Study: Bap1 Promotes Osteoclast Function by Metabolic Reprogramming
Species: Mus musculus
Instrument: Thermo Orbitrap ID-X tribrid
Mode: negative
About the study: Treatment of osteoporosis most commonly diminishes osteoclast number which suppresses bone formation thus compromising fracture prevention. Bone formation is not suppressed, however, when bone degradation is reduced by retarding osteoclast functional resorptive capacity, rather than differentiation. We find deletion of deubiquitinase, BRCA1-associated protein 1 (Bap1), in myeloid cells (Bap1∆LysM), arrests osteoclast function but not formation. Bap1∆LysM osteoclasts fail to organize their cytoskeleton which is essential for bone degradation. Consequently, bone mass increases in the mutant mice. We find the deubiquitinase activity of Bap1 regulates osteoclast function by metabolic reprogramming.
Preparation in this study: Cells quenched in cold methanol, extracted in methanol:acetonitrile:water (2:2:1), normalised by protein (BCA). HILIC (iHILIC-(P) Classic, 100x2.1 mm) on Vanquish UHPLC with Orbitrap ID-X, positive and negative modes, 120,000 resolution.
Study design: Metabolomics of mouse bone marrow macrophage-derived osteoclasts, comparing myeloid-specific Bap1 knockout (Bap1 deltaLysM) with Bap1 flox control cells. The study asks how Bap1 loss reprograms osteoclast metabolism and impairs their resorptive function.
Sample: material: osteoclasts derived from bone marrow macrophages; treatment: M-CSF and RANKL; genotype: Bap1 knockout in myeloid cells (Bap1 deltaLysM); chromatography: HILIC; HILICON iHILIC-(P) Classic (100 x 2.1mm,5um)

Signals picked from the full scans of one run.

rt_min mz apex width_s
4.26 153.031 3.4e3 16
4.26 141.030 3.4e3 21
4.26 233.103 2.7e3 12
4.26 376.082 2.3e3 13
4.26 94.013 2.2e3 27
4.26 177.077 1.9e3 11
4.26 401.113 1.5e3 9
4.29 371.103 2.7e4 7
4.29 114.936 2.6e4 5
4.29 130.931 2.1e4 11
4.29 98.025 2.0e4 18
4.29 190.051 1.7e4 7
4.29 142.051 1.2e4 67
4.29 271.057 7.8e3 20
4.29 305.058 5.2e3 20
4.29 110.036 4.6e3 12
4.29 144.045 4.2e3 14
4.29 313.127 3.6e3 7
4.29 124.052 2.4e3 34
4.29 78.959 2.4e3 110
4.29 129.092 2.1e3 32
4.29 126.020 2.1e3 20
4.29 336.327 1.9e3 25
4.29 113.055 1.4e3 32
4.32 123.902 2.3e4 9
4.32 300.040 1.3e4 9
4.32 173.082 1.3e4 9
4.32 185.013 9.3e3 9
4.32 158.535 9.0e3 7
4.32 335.110 7.0e3 7
4.32 232.065 3.2e3 7
4.32 373.173 2.8e3 13
4.32 399.236 2.6e3 11
4.32 169.087 2.5e3 48
4.32 132.012 1.8e3 22
4.32 83.014 1.8e3 29
4.32 183.077 1.6e3 13
4.32 213.113 1.4e3 13
4.35 152.019 3.7e4 13
4.35 151.061 3.4e4 7
4.35 91.030 3.1e4 34
4.35 259.005 2.8e4 9
4.35 332.146 6.6e3 13
4.35 135.945 5.7e3 53
4.35 215.056 4.9e3 21
4.35 174.957 4.6e3 12
4.35 99.045 4.3e3 32
4.35 336.899 4.2e3 27
4.35 139.051 3.8e3 39
4.35 153.017 2.7e3 14
4.35 314.111 2.6e3 7
4.35 408.162 2.3e3 11
4.35 161.082 1.8e3 27
4.35 145.041 1.4e3 27
4.35 97.066 1.1e3 9
4.38 112.052 3.1e4 7
4.38 116.928 2.8e4 14
4.38 114.936 2.4e4 7
4.38 376.118 1.2e4 9
4.38 316.061 4.6e3 7
4.38 255.035 4.2e3 11
4.38 241.095 4.0e3 7
4.38 327.027 2.0e3 13
4.38 261.055 1.9e3 13
4.38 280.237 1.4e3 14
4.41 116.050 1.9e4 9
4.41 172.958 1.2e4 37
4.41 100.986 1.2e4 53
4.41 113.061 3.6e3 38
4.41 225.052 3.5e3 18
4.41 156.946 3.2e3 11
4.41 323.092 3.1e3 7
4.41 333.012 2.8e3 9
4.41 253.087 2.5e3 34
4.41 155.083 2.5e3 20
4.41 189.035 2.4e3 9
4.41 371.230 2.2e3 9
4.41 107.050 1.7e3 16
4.41 87.020 1.7e3 25
4.41 285.271 1.6e3 20
4.41 238.128 1.6e3 18
4.41 151.040 1.5e3 14
4.44 74.025 2.8e4 29
4.44 179.056 1.2e4 11
4.44 187.038 7.9e3 13
4.44 225.065 6.6e3 11
4.44 142.066 5.9e3 9
4.44 117.030 5.4e3 11
4.44 571.133 2.9e3 9
4.44 455.098 2.8e3 11
4.44 152.064 2.2e3 9
4.44 257.140 1.3e3 18
4.44 80.975 1.2e3 20
4.47 245.042 2.3e4 13
4.47 123.902 2.3e4 18
4.47 98.025 2.1e4 14
4.47 152.002 1.2e4 7
4.47 199.001 4.6e3 7
4.47 192.553 4.1e3 11
4.47 369.087 4.1e3 7
4.47 302.055 3.9e3 7
4.47 377.002 3.2e3 7
4.47 188.068 2.8e3 20
4.47 316.151 2.6e3 9
4.47 146.926 2.1e3 34
4.47 177.040 2.0e3 7
4.47 165.067 2.0e3 36
4.47 135.020 1.9e3 49
4.47 120.045 1.9e3 22
4.47 171.077 1.8e3 9
4.47 289.130 1.4e3 16
4.47 131.036 1.3e3 16
4.47 136.015 1.3e3 13
4.50 116.928 3.0e4 11
4.50 96.970 2.7e4 13
4.50 154.947 1.5e4 34
4.50 176.093 3.3e3 7
4.50 117.929 3.3e3 32
4.50 155.947 1.7e3 22
4.50 299.202 1.4e3 23
4.53 157.098 1.3e4 9
4.53 131.046 6.2e3 9
4.53 184.109 6.0e3 9
4.53 169.519 4.2e3 7
4.53 146.082 3.3e3 11
4.53 154.051 2.1e3 38
4.53 111.045 1.8e3 32
4.53 607.292 1.5e3 11
4.56 194.906 3.5e4 27
4.56 340.046 2.2e4 9
4.56 198.008 1.1e4 16
4.56 179.997 1.0e4 13
4.56 272.884 5.0e3 25
4.56 267.026 4.9e3 5
4.56 196.074 4.2e3 14
4.56 426.995 3.8e3 11
4.56 349.017 3.4e3 7
4.56 87.004 2.9e3 36
4.56 132.057 2.7e3 50
4.56 152.996 2.6e3 9
4.56 419.009 2.5e3 11
4.56 204.034 2.3e3 22
4.56 201.052 2.2e3 7
4.56 173.957 1.8e3 20
4.56 236.078 1.8e3 9
4.56 184.098 1.7e3 16
4.56 135.056 1.5e3 18
4.59 306.077 2.1e4 14
4.59 269.015 1.4e4 9
4.59 152.535 1.0e4 9
4.59 346.991 9.0e3 11
4.59 420.145 7.8e3 18
4.59 195.906 5.0e3 27
4.59 466.131 3.2e3 9
4.59 257.055 2.8e3 7
4.59 227.104 2.3e3 7
4.59 138.988 2.3e3 27
4.59 339.074 2.3e3 7
4.59 189.077 2.0e3 32
4.59 172.098 2.0e3 18
4.59 192.911 1.9e3 16
4.59 304.061 1.7e3 9
4.62 365.002 4.1e3 7
4.62 345.995 3.7e3 7
4.62 101.036 2.9e3 31
4.62 193.072 2.9e3 14
4.62 741.394 1.9e3 7
4.62 154.062 1.9e3 23
4.62 267.233 1.3e3 20
4.65 96.978 1.8e4 11
4.65 141.067 2.2e3 27
4.65 374.103 2.2e3 14
4.65 155.035 1.4e3 22
4.65 181.052 1.3e3 16
4.68 74.025 2.0e4 13
4.68 179.056 1.5e4 5
4.68 211.001 1.3e4 9
4.68 167.058 5.8e3 36
4.68 235.954 4.7e3 31
4.68 353.089 4.6e3 9
4.68 216.063 4.3e3 7
4.68 120.067 2.1e3 25
4.68 373.173 2.0e3 11
4.68 201.125 1.9e3 9
4.68 145.062 1.8e3 7
4.68 585.343 1.7e3 32
4.68 268.105 1.7e3 11
4.71 242.080 2.3e4 9
4.71 98.025 2.2e4 9
4.71 215.033 2.0e4 9
4.71 288.120 1.5e4 9
4.71 219.099 1.4e4 13
4.71 242.052 1.4e4 9
4.71 283.079 1.1e4 14
4.71 348.087 8.6e3 14
4.71 361.007 7.8e3 7
4.71 178.040 6.4e3 12
4.71 217.030 6.3e3 7
4.71 283.030 6.1e3 9
4.71 272.089 5.1e3 12
